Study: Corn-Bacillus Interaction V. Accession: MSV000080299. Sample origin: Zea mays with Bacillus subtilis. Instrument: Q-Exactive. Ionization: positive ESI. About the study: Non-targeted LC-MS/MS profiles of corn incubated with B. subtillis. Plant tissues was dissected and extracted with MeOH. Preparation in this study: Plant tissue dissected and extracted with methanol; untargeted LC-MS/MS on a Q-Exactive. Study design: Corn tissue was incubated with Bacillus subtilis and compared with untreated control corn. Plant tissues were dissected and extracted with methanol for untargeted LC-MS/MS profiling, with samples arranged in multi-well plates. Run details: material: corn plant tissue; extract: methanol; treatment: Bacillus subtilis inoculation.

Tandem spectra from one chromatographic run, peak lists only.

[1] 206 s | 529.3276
276.1565 : 100 | 529.3352 : 50 | 277.1646 : 14 | 140.0696 : 9 | 121.0658 : 5 | 85.0292 : 4 | 186.1143 : 4 | 275.2034 : 4 | 91.0396 : 3 | 349.2383 : 3 | 107.0864 : 3 | 125.0968 : 3 | 133.1024 : 3 | 127.0399 : 3 | 136.0406 : 3 | 297.8826 : 3 | 81.0704 : 3 | 83.0861 : 2 | 93.0708 : 2 | 91.0547 : 2 | 76.0781 : 2 | 125.9753 : 2

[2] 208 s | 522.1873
399.1187 : 100 | 400.1219 : 29 | 367.0925 : 16 | 295.1068 : 12 | 339.0974 : 10 | 368.0980 : 9 | 369.1077 : 9 | 279.0759 : 7 | 353.1127 : 6 | 293.0910 : 5 | 321.0864 : 5 | 401.1256 : 4 | 323.1017 : 4 | 325.1235 : 4 | 341.1130 : 4 | 267.1119 : 4 | 294.0971 : 3 | 296.1119 : 3 | 371.1245 : 3 | 311.1010 : 3 | 280.0818 : 3 | 325.0855 : 3

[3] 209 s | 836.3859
527.2786 : 100 | 674.3284 : 27 | 528.2801 : 25 | 356.1957 : 24 | 458.2165 : 22 | 599.3098 : 16 | 270.1063 : 8 | 459.1511 : 8 | 168.0859 : 7 | 231.0463 : 7 | 271.1119 : 7 | 264.1447 : 6 | 275.2039 : 6 | 529.2875 : 6 | 81.0707 : 6 | 460.1515 : 6 | 355.1880 : 5 | 424.2531 : 5 | 206.0841 : 5 | 107.0859 : 4 | 93.0706 : 4 | 600.3118 : 4

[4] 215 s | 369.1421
337.1154 : 100 | 338.1188 : 24 | 124.0869 : 21 | 369.1433 : 15 | 95.0865 : 5 | 107.0868 : 4 | 105.0709 : 4 | 168.1040 : 4 | 81.0707 : 4 | 275.2050 : 4 | 109.1020 : 2 | 130.0872 : 2 | 93.0708 : 2

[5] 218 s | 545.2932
257.1283 : 100 | 229.1332 : 26 | 258.1315 : 20 | 229.0977 : 14 | 113.0597 : 9 | 365.2394 : 7 | 291.1956 : 7 | 212.1097 : 5 | 95.0501 : 5 | 257.1034 : 4 | 349.2444 : 4 | 109.0659 : 4 | 242.1087 : 4 | 275.2044 : 4 | 135.0816 : 4 | 228.0922 : 4 | 230.1389 : 3 | 140.0691 : 2 | 81.0705 : 2

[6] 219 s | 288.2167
257.1282 : 100 | 242.1050 : 34 | 229.1334 : 28 | 229.0974 : 24 | 228.0929 : 21 | 90.9767 : 14 | 258.1317 : 14 | 212.1069 : 11 | 240.1021 : 5 | 127.0389 : 5 | 200.0975 : 4 | 109.0284 : 4 | 220.9349 : 4 | 243.1119 : 4 | 230.1365 : 3 | 241.1015 : 3 | 239.1227 : 3 | 213.0693 : 3 | 257.0904 : 3 | 184.1146 : 3 | 227.0853 : 3 | 119.0868 : 3

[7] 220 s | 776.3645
467.2572 : 100 | 468.2608 : 34 | 242.1209 : 22 | 350.2148 : 18 | 358.1564 : 11 | 614.3124 : 9 | 368.2252 : 7 | 93.0701 : 7 | 469.2584 : 6 | 525.2631 : 6 | 224.1102 : 6 | 231.0432 : 6 | 107.0856 : 5 | 275.2003 : 4 | 135.1171 : 4 | 359.1669 : 4 | 144.0131 : 4 | 351.2237 : 3 | 333.1930 : 3 | 615.3261 : 3 | 324.2047 : 3 | 467.1632 : 3

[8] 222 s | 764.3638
455.2574 : 100 | 456.2602 : 30 | 242.1205 : 20 | 344.1404 : 17 | 602.3088 : 13 | 352.2293 : 12 | 277.2198 : 7 | 345.1512 : 7 | 603.3267 : 7 | 457.2665 : 6 | 231.0454 : 5 | 370.2452 : 4 | 81.0703 : 4 | 95.0862 : 3 | 224.1129 : 3 | 295.2293 : 3 | 243.1266 : 3 | 409.2579 : 3 | 353.2396 : 2

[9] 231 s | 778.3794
469.2728 : 100 | 470.2760 : 31 | 242.1208 : 26 | 352.2303 : 19 | 358.1559 : 16 | 616.3258 : 8 | 370.2410 : 8 | 277.2159 : 7 | 471.2734 : 6 | 95.0856 : 6 | 224.1109 : 5 | 359.1606 : 5 | 81.0701 : 5 | 527.2781 : 4 | 231.0434 : 4 | 335.2096 : 4 | 295.2306 : 4 | 243.1245 : 4 | 353.2396 : 3 | 326.2211 : 3 | 371.2505 : 3 | 230.0750 : 2

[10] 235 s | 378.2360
180.1020 : 100 | 180.1381 : 39 | 121.0648 : 21 | 182.1177 : 19 | 181.1079 : 13 | 269.1281 : 9 | 138.0930 : 7 | 301.1538 : 7 | 227.1311 : 7 | 190.0864 : 7 | 346.1669 : 6 | 191.1095 : 6 | 346.2068 : 5 | 378.2324 : 5 | 181.1245 : 5 | 164.1091 : 4 | 254.1786 : 4 | 318.2099 : 4 | 163.1132 : 3 | 97.0658 : 2 | 81.0705 : 2 | 270.1350 : 2

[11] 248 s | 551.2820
551.2827 : 100 | 184.0735 : 40 | 185.0769 : 5 | 86.0967 : 5 | 465.1552 : 3 | 104.1076 : 1 | 389.2352 : 1 | 125.0007 : 1 | 105.0709 : 1 | 140.0699 : 1 | 131.0863 : 1 | 81.0707 : 1 | 367.0810 : 1 | 91.0549 : 1 | 438.3649 : 1

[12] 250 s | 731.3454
645.2728 : 100 | 646.2755 : 40 | 605.2424 : 22 | 731.3469 : 22 | 483.2199 : 18 | 363.0883 : 17 | 347.0955 : 16 | 493.1615 : 9 | 713.3504 : 9 | 606.2563 : 8 | 714.3571 : 7 | 685.3156 : 6 | 484.2296 : 4 | 647.2911 : 3 | 633.2790 : 3 | 317.0907 : 3 | 181.1234 : 3 | 348.1017 : 2 | 431.1939 : 2 | 443.1928 : 2 | 549.2223 : 2 | 201.0399 : 2

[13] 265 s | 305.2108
81.0700 : 100 | 109.0648 : 82 | 289.1788 : 50 | 93.0699 : 48 | 107.0854 : 44 | 95.0855 : 42 | 91.0542 : 41 | 149.0960 : 41 | 79.0544 : 40 | 119.0856 : 39 | 273.1838 : 37 | 135.0804 : 36 | 131.0854 : 36 | 133.0648 : 35 | 145.1011 : 33 | 105.0711 : 31 | 109.1012 : 30 | 133.1013 : 30 | 95.0491 : 28 | 275.2000 : 26 | 161.0961 : 26 | 107.0503 : 25

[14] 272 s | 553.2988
553.2982 : 100 | 391.2538 : 2 | 95.0863 : 1 | 157.1028 : 1 | 392.2550 : 1 | 184.0753 : 1 | 203.0527 : 1 | 121.0658 : 1 | 121.1027 : 1 | 93.0706 : 1 | 85.0290 : 1 | 81.0707 : 1 | 284.3504 : 1

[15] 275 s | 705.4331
705.4396 : 100 | 95.0861 : 5 | 247.1316 : 5 | 81.0705 : 5 | 184.0759 : 4 | 175.0759 : 4 | 220.0761 : 4 | 254.7874 : 4 | 117.0556 : 4

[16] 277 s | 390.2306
149.0234 : 100 | 390.2269 : 42 | 349.1685 : 21 | 121.0648 : 12 | 167.0340 : 11 | 331.1579 : 9 | 367.1790 : 8 | 358.2016 : 6 | 269.1051 : 5 | 350.1732 : 5 | 193.1225 : 5 | 255.0909 : 3 | 150.0268 : 3 | 332.1624 : 3 | 368.1822 : 3 | 302.1725 : 3 | 243.0904 : 3 | 326.1753 : 3 | 133.1015 : 3 | 285.1008 : 2 | 280.0970 : 2 | 81.0699 : 2

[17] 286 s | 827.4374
723.3928 : 100 | 724.3961 : 44 | 413.1778 : 23 | 827.4380 : 22 | 551.2798 : 12 | 741.3625 : 9 | 725.3988 : 8 | 501.2320 : 8 | 109.1022 : 7 | 243.0872 : 5 | 742.3844 : 5 | 81.0707 : 5 | 414.1884 : 5 | 283.1559 : 4 | 301.0913 : 3 | 85.0287 : 3 | 552.2870 : 3 | 385.1891 : 2 | 127.0403 : 2

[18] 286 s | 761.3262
321.0490 : 100 | 293.0540 : 60 | 261.0280 : 38 | 279.0382 : 35 | 455.1074 : 31 | 170.9965 : 27 | 158.9966 : 22 | 715.3204 : 21 | 275.0435 : 20 | 189.0070 : 20 | 317.1787 : 19 | 219.0179 : 16 | 311.0643 : 16 | 177.0071 : 16 | 149.0123 : 13 | 437.0959 : 13 | 297.0488 : 12 | 453.1890 : 11 | 322.0521 : 11 | 716.3242 : 10 | 131.0016 : 10 | 291.0382 : 9

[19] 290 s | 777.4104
437.1932 : 100 | 777.4028 : 92 | 363.2140 : 23 | 438.1972 : 20 | 551.2831 : 17 | 467.1883 : 15 | 249.1095 : 9 | 364.2176 : 6 | 439.2066 : 5 | 468.1916 : 5 | 552.2834 : 5 | 163.1122 : 4 | 243.0874 : 4 | 227.1311 : 4 | 333.1566 : 3 | 135.1186 : 3 | 184.0762 : 3 | 119.0869 : 3 | 93.0708 : 3 | 107.0865 : 3 | 437.1087 : 3 | 81.0709 : 3

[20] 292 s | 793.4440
437.1933 : 100 | 438.1964 : 34 | 379.2464 : 20 | 335.2582 : 10 | 707.3398 : 7 | 318.3049 : 7 | 121.1028 : 5 | 708.3445 : 5 | 105.0711 : 5 | 184.0758 : 4 | 95.0862 : 4 | 133.1020 : 3 | 249.1117 : 3 | 81.0706 : 2 | 109.1021 : 2

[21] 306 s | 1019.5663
537.3030 : 100 | 538.3063 : 30 | 195.0028 : 27 | 335.2577 : 12 | 505.2538 : 10 | 539.3080 : 5 | 311.2577 : 4 | 95.0856 : 2 | 506.2567 : 2 | 81.0700 : 2

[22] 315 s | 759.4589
587.4418 : 100 | 588.4453 : 51 | 277.1905 : 45 | 184.0701 : 41 | 759.4567 : 27 | 335.2614 : 18 | 295.2009 : 11 | 605.4534 : 10 | 285.1689 : 10 | 227.1278 : 10 | 278.1941 : 9 | 589.4484 : 8 | 95.0831 : 7 | 81.0678 : 6 | 163.1086 : 6 | 135.1137 : 6 | 283.1535 : 6 | 545.3831 : 6 | 121.0984 : 6 | 93.0675 : 5 | 336.2635 : 5 | 431.1926 : 5

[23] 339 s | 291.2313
93.0699 : 100 | 121.1011 : 83 | 135.1168 : 82 | 107.0855 : 70 | 79.0544 : 56 | 81.0700 : 48 | 149.1325 : 43 | 95.0855 : 41 | 109.1012 : 27 | 119.0855 : 21 | 133.1013 : 21 | 105.0699 : 20 | 91.0543 : 19 | 147.1169 : 18 | 161.1326 : 12 | 145.1012 : 12 | 163.1481 : 12 | 83.0856 : 12 | 159.1166 : 11 | 175.1482 : 11 | 149.0965 : 11 | 131.0855 : 11

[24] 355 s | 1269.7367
607.2913 : 100 | 608.2944 : 41 | 547.2698 : 18 | 548.2730 : 7 | 609.2969 : 4 | 461.2321 : 3

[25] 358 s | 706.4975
495.2653 : 100 | 439.2027 : 56 | 551.3279 : 55 | 607.3914 : 53 | 663.4532 : 45 | 383.1408 : 34 | 496.2703 : 25 | 608.3913 : 20 | 552.3423 : 15 | 361.1087 : 15 | 327.0838 : 13 | 664.4730 : 11 | 440.2138 : 5 | 278.0695 : 4 | 581.6166 : 3 | 577.5266 : 3 | 95.0863 : 3 | 384.1502 : 3 | 105.0703 : 3 | 497.2810 : 3 | 81.0706 : 3 | 235.1885 : 3

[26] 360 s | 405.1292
309.0862 : 100 | 355.0927 : 54 | 281.0917 : 38 | 310.0897 : 21 | 327.0960 : 19 | 337.0815 : 17 | 311.1018 : 17 | 253.0968 : 16 | 282.0992 : 10 | 373.1092 : 9 | 182.0474 : 8 | 356.1033 : 7 | 297.0903 : 6 | 338.0877 : 4 | 328.1029 : 4 | 294.1732 : 3 | 283.1093 : 3 | 299.1062 : 3 | 121.1022 : 3 | 312.1078 : 3 | 225.1051 : 2 | 254.1022 : 2

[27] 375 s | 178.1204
178.1223 : 100 | 119.0492 : 50 | 91.0543 : 14 | 137.0825 : 7 | 88.0215 : 5 | 120.0525 : 4 | 138.1040 : 3 | 162.1044 : 2 | 150.0568 : 2 | 136.0883 : 2 | 137.1082 : 2 | 96.0816 : 1 | 97.0767 : 1 | 165.0436 : 1

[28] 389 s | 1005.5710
937.5861 : 100 | 938.5889 : 62 | 681.3450 : 17 | 659.3591 : 12 | 939.6061 : 9 | 660.3740 : 6 | 519.3011 : 6 | 85.0291 : 6 | 405.1422 : 6 | 497.3152 : 6 | 682.3597 : 5 | 347.0973 : 5 | 775.5414 : 3 | 97.0291 : 3 | 83.0861 : 3 | 81.0705 : 2 | 95.0863 : 2 | 91.0397 : 2 | 421.1362 : 2 | 127.0396 : 2 | 591.2323 : 2 | 313.2778 : 2

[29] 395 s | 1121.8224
553.3890 : 100 | 313.1800 : 92 | 554.3930 : 36 | 314.1829 : 13 | 591.4175 : 12 | 555.3955 : 7 | 592.4318 : 6 | 553.3106 : 5 | 313.1472 : 4 | 263.2003 : 2

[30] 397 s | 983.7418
553.3893 : 100 | 313.1800 : 74 | 554.3923 : 34 | 187.0364 : 12 | 314.1830 : 11 | 453.3330 : 7 | 555.3925 : 6 | 313.1464 : 4 | 263.2021 : 3 | 454.3456 : 3 | 269.1312 : 3 | 315.1814 : 2
